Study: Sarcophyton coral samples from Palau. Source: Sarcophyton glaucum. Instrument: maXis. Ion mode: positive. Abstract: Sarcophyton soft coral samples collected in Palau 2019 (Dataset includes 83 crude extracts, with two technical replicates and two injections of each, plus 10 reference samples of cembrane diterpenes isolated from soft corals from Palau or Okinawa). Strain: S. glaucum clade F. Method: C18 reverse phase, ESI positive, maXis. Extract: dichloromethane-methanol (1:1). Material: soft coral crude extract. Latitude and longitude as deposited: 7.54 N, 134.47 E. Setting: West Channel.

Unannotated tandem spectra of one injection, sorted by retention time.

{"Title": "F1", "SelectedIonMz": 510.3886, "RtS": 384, "peaks": [[86.0625, 13], [104.0760, 100], [105.0791, 6], [124.9716, 21], [166.0400, 5], [184.0519, 80], [185.0551, 6], [510.3882, 64]]}

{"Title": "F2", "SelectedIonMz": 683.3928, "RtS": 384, "peaks": [[323.1886, 1], [325.2032, 2], [339.1832, 3], [340.1859, 1], [367.1793, 6], [368.1829, 1], [369.1911, 1], [383.2127, 1], [639.4067, 1], [655.3974, 1], [665.3844, 1], [683.3931, 100]]}

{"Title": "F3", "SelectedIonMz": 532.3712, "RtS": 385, "peaks": [[104.0759, 24], [146.9573, 7], [184.0522, 4], [471.2751, 4], [473.2955, 100], [474.3000, 25], [475.2993, 4], [532.3771, 22]]}

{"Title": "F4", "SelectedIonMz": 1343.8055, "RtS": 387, "peaks": [[683.3928, 100], [684.3961, 45], [685.4005, 11]]}

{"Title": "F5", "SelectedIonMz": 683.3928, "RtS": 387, "peaks": [[339.1836, 6], [340.1880, 1], [367.1796, 16], [368.1835, 4], [369.1881, 1], [639.4026, 1], [640.4089, 1], [655.3987, 1], [665.3853, 1], [683.3931, 100]]}

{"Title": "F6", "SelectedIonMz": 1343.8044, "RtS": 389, "peaks": [[683.3936, 100], [684.3967, 43], [685.3997, 10]]}

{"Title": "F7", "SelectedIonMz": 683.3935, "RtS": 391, "peaks": [[339.1837, 6], [340.1870, 1], [367.1797, 21], [368.1831, 5], [369.1942, 1], [655.4051, 1], [665.3742, 1], [681.1401, 1], [683.3929, 100]]}

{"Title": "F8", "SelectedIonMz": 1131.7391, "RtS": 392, "peaks": [[683.3931, 100], [684.3959, 44], [685.4009, 13]]}

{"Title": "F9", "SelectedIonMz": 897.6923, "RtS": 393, "peaks": [[75.0079, 14], [93.0220, 39], [99.0843, 8], [113.1012, 4], [132.0761, 5], [133.0230, 6], [184.0505, 22], [229.0522, 6], [313.2641, 5], [317.2943, 100], [318.2957, 22], [319.2957, 4], [395.3105, 10], [471.3248, 53], [472.3271, 20], [487.2982, 5], [523.2800, 10], [839.5610, 4]]}

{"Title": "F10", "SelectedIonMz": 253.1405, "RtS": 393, "peaks": [[81.0365, 75], [83.0505, 27], [86.0259, 100], [91.0222, 39], [95.0518, 86], [97.0317, 33], [105.0383, 40], [107.0536, 34], [109.0717, 48], [121.0713, 27], [133.0751, 80], [137.1063, 46], [147.0947, 74], [161.1101, 51], [165.1063, 40], [212.2188, 33], [217.1752, 73], [251.1131, 27]]}

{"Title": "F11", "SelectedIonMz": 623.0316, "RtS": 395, "peaks": [[289.9283, 6], [331.9426, 8], [351.9485, 5], [393.9634, 15], [413.9695, 10], [415.9670, 10], [455.9833, 15], [457.9756, 4], [475.9901, 15], [477.9856, 31], [478.9846, 4], [540.0047, 75], [541.0066, 10], [558.0143, 24], [623.0309, 100]]}

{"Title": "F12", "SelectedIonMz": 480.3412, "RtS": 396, "peaks": [[98.0645, 5], [98.9524, 4], [154.9860, 5], [172.9987, 3], [308.3197, 100], [309.3235, 23], [326.3319, 13], [327.3312, 3], [417.1860, 4], [462.3315, 3], [480.3421, 9]]}

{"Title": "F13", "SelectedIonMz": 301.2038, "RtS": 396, "peaks": [[105.0389, 27], [119.0568, 35], [131.0570, 31], [133.0744, 33], [143.0591, 42], [145.0762, 28], [147.0562, 24], [147.0917, 36], [157.0773, 42], [159.0928, 39], [161.0726, 34], [163.0881, 34], [171.0934, 42], [173.1100, 23], [175.0895, 34], [185.1113, 30], [189.1063, 24], [301.2045, 100]]}

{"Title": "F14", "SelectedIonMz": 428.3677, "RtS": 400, "peaks": [[84.9942, 100], [85.9980, 4], [144.0764, 14], [267.2524, 5], [369.2916, 20], [370.2951, 4], [428.3677, 96]]}

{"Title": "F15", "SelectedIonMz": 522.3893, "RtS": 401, "peaks": [[86.0625, 16], [104.0760, 69], [105.0788, 4], [124.9720, 30], [166.0395, 8], [181.0043, 22], [184.0523, 92], [185.0552, 6], [240.0833, 30], [241.0840, 3], [522.3892, 100]]}

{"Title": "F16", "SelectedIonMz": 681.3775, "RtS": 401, "peaks": [[104.0763, 1], [261.1320, 1], [337.1663, 8], [338.1694, 1], [339.1832, 2], [340.1866, 1], [367.1802, 6], [368.1835, 1], [369.1589, 4], [380.2213, 1], [544.3680, 1], [619.3704, 1], [637.3862, 1], [681.3776, 100]]}

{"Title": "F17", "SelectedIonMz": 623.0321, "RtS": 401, "peaks": [[289.9330, 4], [291.9247, 4], [331.9428, 10], [351.9483, 4], [352.9341, 4], [393.9633, 13], [413.9706, 11], [415.9663, 9], [455.9843, 15], [457.9782, 4], [475.9897, 14], [477.9855, 27], [540.0040, 81], [541.0053, 9], [558.0130, 28], [623.0317, 100]]}

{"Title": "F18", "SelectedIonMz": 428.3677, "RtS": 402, "peaks": [[84.9943, 100], [85.9975, 5], [144.0767, 13], [267.2538, 4], [369.2915, 19], [370.2939, 5], [428.3672, 91]]}

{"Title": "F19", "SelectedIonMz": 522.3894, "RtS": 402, "peaks": [[86.0630, 17], [104.0759, 64], [105.0788, 6], [124.9720, 28], [166.0413, 5], [181.0049, 26], [184.0520, 91], [185.0540, 7], [240.0832, 33], [241.0870, 3], [519.2582, 3], [522.3892, 100]]}

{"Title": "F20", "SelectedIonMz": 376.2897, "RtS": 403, "peaks": [[84.0469, 4], [294.3035, 44], [295.3058, 7], [330.2816, 100], [331.2853, 17], [332.2794, 29]]}

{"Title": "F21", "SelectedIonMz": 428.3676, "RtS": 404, "peaks": [[83.0509, 3], [84.9939, 86], [85.9967, 5], [95.0525, 3], [109.0684, 4], [121.0722, 3], [123.0880, 3], [143.0598, 3], [144.0759, 11], [184.0539, 3], [267.2496, 3], [311.2819, 3], [341.1672, 3], [369.2921, 15], [428.3672, 100]]}

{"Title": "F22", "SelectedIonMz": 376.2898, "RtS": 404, "peaks": [[84.0457, 4], [91.9923, 4], [294.3035, 45], [295.3067, 8], [330.2815, 100], [331.2838, 19], [332.2793, 34], [333.2808, 3]]}

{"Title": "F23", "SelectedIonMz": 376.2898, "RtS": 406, "peaks": [[84.0467, 5], [91.9932, 3], [179.1203, 6], [294.3031, 45], [295.3092, 7], [330.2815, 100], [331.2859, 18], [332.2816, 26], [333.2838, 4]]}

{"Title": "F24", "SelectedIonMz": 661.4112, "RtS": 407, "peaks": [[151.0883, 25], [179.0845, 100], [341.1958, 39], [355.1795, 53], [355.2178, 30], [356.1797, 26], [356.2224, 29], [357.1910, 79], [358.1956, 25], [359.2089, 28], [361.2372, 26], [625.3909, 51], [626.3997, 22], [643.3953, 48], [644.4081, 33], [658.4182, 59], [659.4275, 43], [661.4131, 22]]}

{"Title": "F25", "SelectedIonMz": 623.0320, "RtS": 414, "peaks": [[290.9156, 4], [331.9432, 10], [351.9520, 7], [393.9642, 14], [413.9711, 12], [415.9680, 9], [455.9827, 14], [457.9753, 4], [475.9909, 17], [477.9862, 33], [540.0037, 88], [541.0076, 9], [558.0158, 26], [623.0321, 100]]}

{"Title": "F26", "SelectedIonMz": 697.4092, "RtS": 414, "peaks": [[321.1712, 14], [322.1794, 4], [339.1819, 43], [340.1913, 10], [341.2008, 5], [380.1894, 4], [381.1956, 48], [382.2008, 16], [383.2052, 8], [397.1818, 2], [593.3966, 6], [637.3840, 30], [638.3849, 8], [639.3962, 6], [653.3400, 5], [655.1993, 3], [695.3968, 6], [697.4087, 100]]}

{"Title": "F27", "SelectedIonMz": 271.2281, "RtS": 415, "peaks": [[81.0348, 33], [93.0370, 38], [95.0527, 45], [105.0400, 36], [107.0547, 66], [109.0712, 33], [119.0569, 100], [121.0720, 58], [133.0749, 43], [135.0901, 46], [145.0752, 37], [147.0910, 47], [149.1067, 31], [159.0933, 52], [161.1086, 41], [173.1091, 43], [201.1446, 30], [215.1612, 33]]}

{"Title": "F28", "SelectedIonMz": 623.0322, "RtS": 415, "peaks": [[287.9363, 4], [289.9308, 7], [331.9420, 9], [333.9378, 5], [351.9500, 9], [393.9633, 21], [413.9722, 13], [415.9679, 10], [455.9824, 16], [457.9781, 7], [475.9889, 19], [477.9843, 37], [540.0040, 85], [541.0075, 8], [558.0149, 24], [559.0187, 4], [602.0256, 4], [623.0317, 100]]}

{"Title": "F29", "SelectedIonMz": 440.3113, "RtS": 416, "peaks": [[124.0082, 2], [152.0438, 10], [153.0492, 1], [166.0607, 2], [194.0953, 2], [222.1290, 2], [236.1441, 1], [306.2325, 1], [360.3145, 5], [361.3171, 2], [362.2923, 1], [376.3110, 17], [377.3128, 4], [378.3155, 1], [421.2578, 1], [425.2870, 2], [426.2865, 1], [440.3118, 100]]}

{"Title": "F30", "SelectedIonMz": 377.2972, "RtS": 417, "peaks": [[123.0516, 11], [179.1213, 100], [180.1247, 11], [321.2315, 6], [359.2864, 4], [377.2961, 33]]}
